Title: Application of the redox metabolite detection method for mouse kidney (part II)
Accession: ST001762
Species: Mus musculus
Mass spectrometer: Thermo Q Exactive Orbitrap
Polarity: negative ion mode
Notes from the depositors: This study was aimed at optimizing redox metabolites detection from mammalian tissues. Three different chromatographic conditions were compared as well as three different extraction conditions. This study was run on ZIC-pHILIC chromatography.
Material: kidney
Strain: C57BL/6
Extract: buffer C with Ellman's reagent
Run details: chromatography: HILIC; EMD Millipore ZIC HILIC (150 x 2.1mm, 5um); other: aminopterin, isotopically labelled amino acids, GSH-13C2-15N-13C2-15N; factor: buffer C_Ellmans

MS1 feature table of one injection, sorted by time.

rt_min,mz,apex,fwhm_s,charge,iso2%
2.16,904.574,1.9e5,7,-,-
2.16,587.366,1.7e5,14,-,-
2.16,460.284,1.6e5,10,-,-
2.16,250.064,1.4e5,3,-,-
2.16,96.970,1.2e5,20,-,-
2.16,127.113,1.1e5,6,-,-
2.16,167.038,1.1e5,9,-,-
2.16,407.221,1.0e5,13,-,-
2.16,401.266,1.0e5,7,-,-
2.16,290.116,1.0e5,8,-,-
2.16,268.155,9.4e4,9,-,-
2.16,388.271,9.4e4,10,-,-
2.18,554.312,4.9e5,15,-,-
2.18,412.117,3.9e5,9,1,41
2.18,559.335,2.8e5,15,-,-
2.18,398.328,1.9e5,15,-,-
2.18,425.004,9.4e4,10,-,-
2.19,198.114,9.6e5,10,1,-
2.19,155.108,4.0e5,13,-,-
2.19,333.007,3.4e5,8,-,-
2.19,369.313,2.3e5,13,-,-
2.19,287.198,2.2e5,9,-,-
2.19,233.075,2.1e5,11,-,-
2.19,432.297,2.0e5,10,1,-
2.19,461.332,1.9e5,16,-,-
2.19,229.145,1.5e5,8,-,-
2.19,217.018,1.4e5,9,-,-
2.19,528.294,1.3e5,13,-,-
2.19,639.399,1.1e5,16,-,-
2.19,387.203,1.1e5,7,-,-
2.19,468.250,1.0e5,16,-,-
2.19,238.128,9.4e4,9,-,-
2.21,301.158,6.4e5,11,1,-
2.21,395.054,2.1e5,7,-,-
2.21,286.166,1.5e5,9,-,-
2.21,105.936,1.3e5,13,-,-
2.21,329.027,1.1e5,8,-,-
2.23,242.140,6.7e5,10,1,-
2.24,141.092,2.6e5,16,-,-
2.24,542.310,1.5e5,13,-,-
2.24,103.999,1.5e5,19,-,-
2.24,101.024,1.3e5,15,-,-
2.24,303.138,1.2e5,8,-,-
2.24,214.181,1.2e5,7,-,-
2.24,116.929,1.0e5,17,-,-
2.24,230.140,9.9e4,7,-,-
2.24,397.052,9.4e4,8,-,-
2.26,242.176,6.9e5,8,1,-
2.26,268.028,3.3e5,7,-,-
2.26,358.224,3.2e5,11,-,-
2.26,197.996,3.1e5,9,-,-
2.26,172.958,2.4e5,10,-,-
2.26,342.285,2.4e5,9,-,-
2.26,136.040,2.1e5,9,-,-
2.26,222.081,2.0e5,6,-,-
2.26,102.056,2.0e5,25,-,-
2.26,345.208,1.8e5,13,1,-
2.26,361.202,1.7e5,9,-,-
2.26,359.187,1.6e5,9,-,-
2.26,895.595,1.5e5,15,-,-
2.26,274.919,1.4e5,9,-,-
2.26,393.981,1.3e5,6,-,-
2.26,132.929,1.2e5,19,-,-
2.26,135.030,1.1e5,10,-,-
2.26,199.993,1.0e5,7,-,-
2.28,277.156,3.8e5,9,1,-
2.28,305.161,1.2e5,9,-,-
2.28,187.007,1.0e6,9,-,-
2.28,214.108,7.6e5,9,-,-
2.28,240.124,2.5e5,7,-,-
2.28,207.058,2.3e5,9,-,-
2.28,224.039,2.2e5,9,-,-
2.28,196.007,2.2e5,7,-,-
2.28,80.965,2.0e5,79,-,-
2.28,328.990,1.9e5,9,-,-
2.28,320.151,1.8e5,6,-,-
2.28,243.974,1.4e5,7,-,-
2.28,252.080,1.3e5,9,-,-
2.28,182.028,1.2e5,6,-,-
2.28,143.071,1.1e5,15,-,-
2.28,122.991,1.1e5,7,-,-
2.28,213.150,9.5e4,7,-,-
2.30,341.281,9.4e5,10,-,-
2.30,246.992,1.7e5,8,-,-
2.31,312.055,6.4e5,9,1,-
2.31,252.043,5.6e5,6,-,-
2.31,256.155,4.6e5,10,-,-
2.31,159.103,3.7e5,10,-,-
2.31,295.898,2.9e5,6,-,-
2.31,166.009,2.8e5,6,-,-
2.31,155.000,2.0e5,16,-,-
2.31,254.040,1.8e5,6,-,-
2.31,235.121,1.6e5,22,-,-
2.31,617.477,1.6e5,31,-,-
2.31,208.053,1.4e5,7,-,-
2.31,309.065,1.4e5,4,-,-
2.31,298.979,1.3e5,10,-,-
2.31,247.055,1.3e5,7,-,-
2.31,748.530,1.2e5,12,-,-
2.33,316.213,5.4e5,6,1,-
2.33,243.171,5.3e5,10,1,15
2.33,254.140,4.3e5,11,1,-
2.33,249.070,3.7e5,13,-,-
2.33,514.285,2.6e5,11,-,-
2.33,137.941,1.6e5,17,-,-
2.33,182.010,1.3e5,15,-,-
2.33,385.187,1.3e5,9,-,-
2.33,238.128,1.0e5,4,-,-
2.36,257.176,1.0e6,8,1,-
2.36,184.098,6.6e5,15,-,-
2.36,268.155,5.4e5,6,1,-
2.36,311.081,3.5e5,7,-,-
2.36,218.049,2.1e5,6,-,-
2.36,199.134,1.8e5,20,-,-
2.36,390.171,1.5e5,6,-,-
2.36,228.161,1.2e5,6,-,-
2.36,87.009,1.2e5,16,-,-
2.36,321.095,1.0e5,10,-,-
2.38,379.060,3.1e5,7,-,-
2.38,185.969,2.6e5,12,-,-
2.38,440.113,2.6e5,6,-,-
2.38,207.012,2.1e5,7,-,-
2.38,263.140,1.6e5,7,-,-
2.38,336.996,1.3e5,7,-,-
2.38,293.070,1.3e5,4,-,-
2.38,381.057,9.5e4,8,-,-
2.41,142.070,9.3e5,7,-,-
2.41,186.059,6.1e5,7,-,-
2.41,178.999,4.5e5,48,-,-
2.41,96.977,4.1e5,31,-,-
2.41,314.198,3.5e5,6,1,-
2.41,149.993,3.3e5,10,-,-
2.41,333.032,3.1e5,6,-,-
2.41,537.664,2.9e5,6,1,-
2.41,183.103,2.7e5,10,-,-
2.41,378.242,2.7e5,9,-,-
2.41,313.250,2.7e5,7,-,-
2.41,217.098,2.3e5,6,-,-
2.41,345.120,2.2e5,7,-,-
2.41,162.023,2.2e5,10,-,-
2.41,254.059,2.1e5,4,-,-
2.41,475.075,1.9e5,4,-,-
2.41,391.604,1.7e5,4,-,-
2.41,313.078,1.7e5,6,-,-
2.41,405.265,1.5e5,3,-,-
2.41,335.029,1.4e5,6,-,-
2.41,179.056,1.3e5,20,-,-
2.41,260.096,1.3e5,3,-,-
2.41,415.234,1.2e5,7,-,-
2.41,266.140,1.1e5,4,-,-
2.41,150.002,1.0e5,6,-,-
2.42,415.198,3.3e5,6,1,-
2.42,227.165,2.8e5,6,-,-
2.42,474.101,2.1e5,6,-,-
2.42,433.209,1.4e5,6,-,-
2.43,255.160,1.0e6,4,1,-
2.43,182.046,8.6e5,6,-,-
2.43,235.492,8.6e5,5,2,-
2.43,129.056,7.7e5,9,-,-
2.43,351.003,4.9e5,5,1,21
2.43,255.366,4.8e5,6,3,-
2.43,178.984,4.1e5,16,-,-
2.43,442.092,3.7e5,6,-,-
2.43,157.087,3.0e5,13,-,-
2.43,401.219,3.0e5,6,1,-
2.43,423.965,2.9e5,4,-,-
2.43,133.994,2.6e5,23,-,-
2.43,389.218,2.4e5,4,-,-
2.43,254.013,2.4e5,3,-,-
2.43,74.025,2.2e5,7,-,-
2.43,197.012,2.0e5,6,-,-
2.43,220.053,1.7e5,9,-,-
2.43,278.107,1.7e5,4,-,-
2.43,560.992,1.6e5,4,-,-
2.43,288.182,1.6e5,6,-,-
2.43,261.128,1.6e5,6,-,-
2.43,312.172,1.6e5,4,-,-
2.43,349.239,1.4e5,6,-,-
2.43,380.257,1.4e5,4,-,-
2.43,394.993,1.2e5,4,-,-
2.43,165.997,1.2e5,6,-,-
2.43,305.010,1.2e5,4,-,-
2.43,635.161,1.1e5,4,-,-
2.43,154.996,1.0e5,6,-,-
2.43,286.166,1.0e5,6,-,-
2.43,347.034,1.0e5,4,-,-
2.43,240.061,1.0e5,3,-,-
2.43,363.218,9.4e4,6,-,-
2.45,381.002,1.0e6,5,1,-
2.45,525.161,8.2e5,6,-,-
2.45,501.665,5.6e5,7,2,-
2.45,301.158,3.7e5,6,1,-
2.45,537.161,2.5e5,7,1,-
2.45,239.997,2.3e5,8,-,-
2.45,383.091,1.4e5,6,-,-
2.45,340.268,1.1e5,6,-,-
2.45,425.995,1.0e5,7,-,-
2.45,161.036,1.3e6,7,-,-
2.45,309.102,1.2e6,4,1,-
2.45,513.665,1.1e6,6,1,-
